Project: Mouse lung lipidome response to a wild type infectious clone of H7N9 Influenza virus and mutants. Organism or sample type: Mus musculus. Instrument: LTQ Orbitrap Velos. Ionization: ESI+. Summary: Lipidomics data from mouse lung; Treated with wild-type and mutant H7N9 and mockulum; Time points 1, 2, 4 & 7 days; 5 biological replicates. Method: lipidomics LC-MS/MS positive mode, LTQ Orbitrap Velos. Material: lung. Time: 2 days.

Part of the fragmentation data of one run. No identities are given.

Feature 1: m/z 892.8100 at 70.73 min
strong (>30%): 95.0850 184.0729 289.2527 316.2697 365.8942 554.5091
medium (5-30%): 133.9868 339.2815 519.8708 534.1041

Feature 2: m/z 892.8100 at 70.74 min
strong (>30%): 577.6001 591.5922 592.5839 593.5977 594.5795 595.5818 604.5912 605.6669 619.6277 875.8356

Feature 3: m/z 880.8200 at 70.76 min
strong (>30%): 579.5929 580.6273 581.6094 599.5803 605.6212 606.6158 607.6326 863.8330
medium (5-30%): 578.5897 625.6144

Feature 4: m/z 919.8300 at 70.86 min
strong (>30%): 604.5989 619.6112 620.5687 902.8137
medium (5-30%): 592.7428 603.5681 618.8566 639.6643 884.8636 901.7766

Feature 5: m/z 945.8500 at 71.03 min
strong (>30%): 603.8197 604.7102 617.6700 618.6649 646.7363 928.9170
medium (5-30%): 615.5828 901.0741 910.0170 927.9941

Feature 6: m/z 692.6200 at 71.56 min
strong (>30%): 369.3377 370.3347 371.3196 675.6726
medium (5-30%): 647.2258 647.9316 674.8179
weak (<5%): 562.7416 574.3759 673.8318

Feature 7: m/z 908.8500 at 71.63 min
strong (>30%): 605.6230 606.6104 607.6074 608.5985 609.6135
medium (5-30%): 604.6844 625.6454 627.5931 634.7041 891.8781

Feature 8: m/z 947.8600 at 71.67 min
strong (>30%): 603.6515 605.6609 618.6028 619.6049 620.6356 647.7758 648.6033 912.8541 929.8798 930.7911

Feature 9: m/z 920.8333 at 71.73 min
strong (>30%): 606.6921 619.6206 620.5941 622.7321 903.9419 904.9535
medium (5-30%): 583.6992 605.7489 621.6837 886.8418

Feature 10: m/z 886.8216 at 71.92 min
strong (>30%): 537.5781 869.8885
medium (5-30%): 563.6762 587.6046 601.6072 603.5966 613.5778 627.6813 629.6549 869.0432

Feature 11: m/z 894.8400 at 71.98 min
strong (>30%): 578.5834 579.5800 592.6138 593.5815 594.6116 595.6014 606.5863 607.5846 620.6127 621.5986

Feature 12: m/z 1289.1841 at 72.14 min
strong (>30%): 1271.3739 1272.2825
medium (5-30%): 1005.0300 1012.9443 1031.2020 1079.4790 1202.1359 1247.3616 1248.2061 1270.6376

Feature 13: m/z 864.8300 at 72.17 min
strong (>30%): 537.6156 563.5597 564.5433 565.6071 577.6019 591.6027 847.9053
medium (5-30%): 551.4796 579.6404 590.5597

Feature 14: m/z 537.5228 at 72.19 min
strong (>30%): 281.1577 520.0280
medium (5-30%): 155.0712 225.1110 239.2387 263.2835 282.1040 297.2602 504.1009 521.1799

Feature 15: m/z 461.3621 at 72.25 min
strong (>30%): 141.0332 155.0539 289.0366 303.0729 307.1503 321.1876
medium (5-30%): 85.1222 99.0802 148.9014 443.2518

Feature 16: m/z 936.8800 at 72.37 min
strong (>30%): 606.5811 607.5784 608.6118 633.6980 634.6005 635.5875 636.6930 637.6296 919.8616
medium (5-30%): 605.5718

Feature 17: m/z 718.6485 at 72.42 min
strong (>30%): 184.0730
medium (5-30%): 100.1124
weak (<5%): 171.8586 202.1880 414.8218 576.4379 639.5725

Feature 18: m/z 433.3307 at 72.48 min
strong (>30%): 85.1159 127.0389 141.0665 275.0477 289.0738 320.9164
medium (5-30%): 293.0983 307.1331 322.9062 415.3292

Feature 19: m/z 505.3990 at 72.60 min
strong (>30%): 487.4964
medium (5-30%): 283.0476 429.4948 445.3634 447.3021 459.3667 460.3578 469.4576 488.3797 496.8971

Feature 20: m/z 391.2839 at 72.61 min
strong (>30%): 113.0801 148.9743 279.1039
medium (5-30%): 71.0590 166.9845 260.9807 373.3519
weak (<5%): 233.1467 374.2829

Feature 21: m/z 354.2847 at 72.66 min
strong (>30%): 103.0705 175.0593
medium (5-30%): 336.3756 337.2178

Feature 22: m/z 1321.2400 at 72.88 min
strong (>30%): 1303.4281
medium (5-30%): 836.9546 1124.0970 1245.2992 1246.3621 1259.1383 1285.3385 1292.0027 1302.3990 1304.0585

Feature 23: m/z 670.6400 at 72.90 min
strong (>30%): 370.3645 371.3896 652.5428 653.5004
medium (5-30%): 303.2404 369.3086 383.1553 607.5040 625.3264 641.8080

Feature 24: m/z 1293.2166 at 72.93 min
strong (>30%): 1276.4341
medium (5-30%): 847.7959 1082.9473 1140.2122 1236.6868 1238.5297 1248.5681 1264.0956 1266.3003 1277.3789

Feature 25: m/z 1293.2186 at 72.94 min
strong (>30%): 1275.4025
medium (5-30%): 1041.8943 1153.1442 1154.2064 1233.3400 1235.2393 1243.4136 1247.4280 1257.3438 1274.3976

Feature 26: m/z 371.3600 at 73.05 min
strong (>30%): 195.0358 371.3585
medium (5-30%): 116.9680 268.9495 310.9968
weak (<5%): 118.9835 147.1168 192.8969 216.1823 329.0077

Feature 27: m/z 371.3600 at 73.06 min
strong (>30%): 244.1816 259.1715 329.0070
medium (5-30%): 162.0848 195.0003 245.1788 258.1956 260.2765 289.3435 353.1318

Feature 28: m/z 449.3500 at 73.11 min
strong (>30%): 141.0786 142.0922 289.1135 290.1841 291.1514 431.4150
medium (5-30%): 85.1043 99.0659 308.2169 309.1685

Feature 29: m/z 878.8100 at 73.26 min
strong (>30%): 184.0733 577.5182 578.5222 579.5291 605.5468
medium (5-30%): 95.0857 97.1013 109.1014 265.2527 604.5375

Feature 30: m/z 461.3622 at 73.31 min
strong (>30%): 99.1046 141.0743 155.0990 289.0591 303.0658 307.1693 321.1876
medium (5-30%): 85.0940 148.9907 443.3071

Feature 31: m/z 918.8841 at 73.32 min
strong (>30%): 184.0732
medium (5-30%): 216.0378 350.0946 370.4409 581.4937
weak (<5%): 95.0846 208.2094 476.5751 549.7369 559.1927

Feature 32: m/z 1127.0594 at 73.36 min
strong (>30%): 1109.3475 1110.2484
medium (5-30%): 353.3564 415.3516 687.7838 900.0099 953.9855 1082.2933 1108.3267
weak (<5%): 577.6558

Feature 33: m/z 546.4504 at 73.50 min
strong (>30%): 447.3434 529.4316
medium (5-30%): 528.4600
weak (<5%): 156.1404 483.4777 486.4195 487.3663 488.3475 511.3891 527.7971

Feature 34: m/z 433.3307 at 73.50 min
strong (>30%): 127.0678 141.0618 275.0933 289.0770 293.1652 320.9135
medium (5-30%): 148.9502 307.1545 322.9084 415.3491

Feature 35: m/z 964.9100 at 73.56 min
strong (>30%): 577.5842 578.6155 579.5815 663.7041 664.7275 665.7084 690.7316 691.7506 947.9680
medium (5-30%): 606.7216

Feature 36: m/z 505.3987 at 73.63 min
strong (>30%): 487.4952
medium (5-30%): 445.4367 447.2626 459.4807 460.3234 469.4844 470.4276 486.5636 488.4738 496.9875

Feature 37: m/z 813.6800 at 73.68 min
strong (>30%): 183.9407 795.7856
medium (5-30%): 628.6354 795.0511 796.8824
weak (<5%): 673.6034 753.7936 754.7092 778.0242 779.0719

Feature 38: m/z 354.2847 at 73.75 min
strong (>30%): 103.0771 175.0692 337.2434
medium (5-30%): 336.3726

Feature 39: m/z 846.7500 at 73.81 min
strong (>30%): 547.4553 549.5108 573.5117 575.5321 601.5702 829.7891
medium (5-30%): 551.5835 577.6133 811.8083 828.9152

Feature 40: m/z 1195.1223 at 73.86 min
strong (>30%): 1177.4867 1178.2284
medium (5-30%): 367.2657 681.6946 749.8182 850.0884 886.0732 1096.2307 1135.2910 1176.3511

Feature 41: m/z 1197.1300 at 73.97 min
strong (>30%): 1179.3531 1180.1757
medium (5-30%): 1024.0476 1030.0078 1152.3199 1178.3712
weak (<5%): 353.2436 783.7928 892.9897 1136.2994

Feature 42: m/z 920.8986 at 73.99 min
strong (>30%): 184.0731
medium (5-30%): 571.1413
weak (<5%): 137.8349 394.9410 411.2519 424.7599 614.9763 661.9160 707.3862 839.2254

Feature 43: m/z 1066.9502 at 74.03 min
strong (>30%): 1049.3114 1050.1266
medium (5-30%): 653.5408 745.8403 767.7271 769.7468 1007.1388 1009.2399 1032.0906 1048.5192

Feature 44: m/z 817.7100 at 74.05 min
strong (>30%): 184.0346 799.8123
medium (5-30%): 184.9872 757.8053 781.9313 798.9945 800.7665
weak (<5%): 186.0517 676.7303 759.7509

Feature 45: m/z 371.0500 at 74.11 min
strong (>30%): 259.1455 328.9799 353.1830 355.0929
medium (5-30%): 128.9997 146.9837 194.9362 241.1931 294.9660 311.1566

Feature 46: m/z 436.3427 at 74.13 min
strong (>30%): 100.0880 391.2424
medium (5-30%): 418.3606 419.3249
weak (<5%): 322.9909 324.9294 373.2330 401.3473 417.4485

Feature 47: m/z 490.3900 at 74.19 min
strong (>30%): 391.3480 445.2940 472.3583 473.4166
medium (5-30%): 402.0243 427.1811 430.2466 432.3654 433.4118 455.4018

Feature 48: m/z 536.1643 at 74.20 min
strong (>30%): 149.0448 281.0511 299.0616 415.0365
medium (5-30%): 100.1122 167.0553 221.0840 344.9761 359.0285 417.8567

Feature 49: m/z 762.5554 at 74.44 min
strong (>30%): 100.1122 184.0731
medium (5-30%): 495.2652 551.3277 607.3909
weak (<5%): 185.0770 663.4537

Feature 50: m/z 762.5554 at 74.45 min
strong (>30%): 663.5262
medium (5-30%): 184.0646 607.5055 744.6943 745.7460
weak (<5%): 577.5829 702.7909 717.7542 726.4481 727.5262

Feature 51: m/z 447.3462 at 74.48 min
strong (>30%): 141.0724 289.1207 307.1776
medium (5-30%): 99.0835 149.0225
weak (<5%): 431.1102

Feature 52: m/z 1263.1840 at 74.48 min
strong (>30%): 1246.3357
medium (5-30%): 347.3986 395.4735 463.5020 545.5913 681.8316 755.8236 817.9220 1164.2515 1245.3280

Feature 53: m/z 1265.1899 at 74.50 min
strong (>30%): 1247.5765 1248.2747
medium (5-30%): 449.3779 1092.2380 1235.0023
weak (<5%): 477.4817 613.7307 614.7930 1166.0530 1229.1982

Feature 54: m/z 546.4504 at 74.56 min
strong (>30%): 447.3369 529.3559
medium (5-30%): 528.3358
weak (<5%): 156.1038 483.1937 486.4053 488.5359 510.2845 511.4097

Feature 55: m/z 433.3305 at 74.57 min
strong (>30%): 127.0598 141.0679 275.0810 289.0883 320.9410
medium (5-30%): 85.1159 148.9631 293.1559 307.1814 322.8989

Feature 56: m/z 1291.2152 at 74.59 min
strong (>30%): 1231.3450 1273.1158
medium (5-30%): 744.5311 1020.3068 1077.9716 1230.2833 1233.2710 1234.2968 1255.3234 1274.4082

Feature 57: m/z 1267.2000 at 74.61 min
strong (>30%): 1249.5051 1250.3756
medium (5-30%): 578.6692 602.4448 752.8120 1204.5382 1208.3726 1222.0291 1222.7698 1248.8622

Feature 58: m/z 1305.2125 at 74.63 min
strong (>30%): 1246.2607 1287.7631 1288.5182
medium (5-30%): 1084.6564 1109.1472 1247.3978 1262.2338 1270.3182 1289.3975 1290.9237

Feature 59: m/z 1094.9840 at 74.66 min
strong (>30%): 1076.5712 1077.3357 1078.1624
medium (5-30%): 773.8760 1021.1741 1035.1630 1037.1373 1039.2074 1050.0808 1060.0824

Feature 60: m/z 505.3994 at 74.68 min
strong (>30%): 487.4561
medium (5-30%): 283.0411 429.4729 445.4053 447.2785 460.4460 469.5222 488.4401 489.3288 497.3734
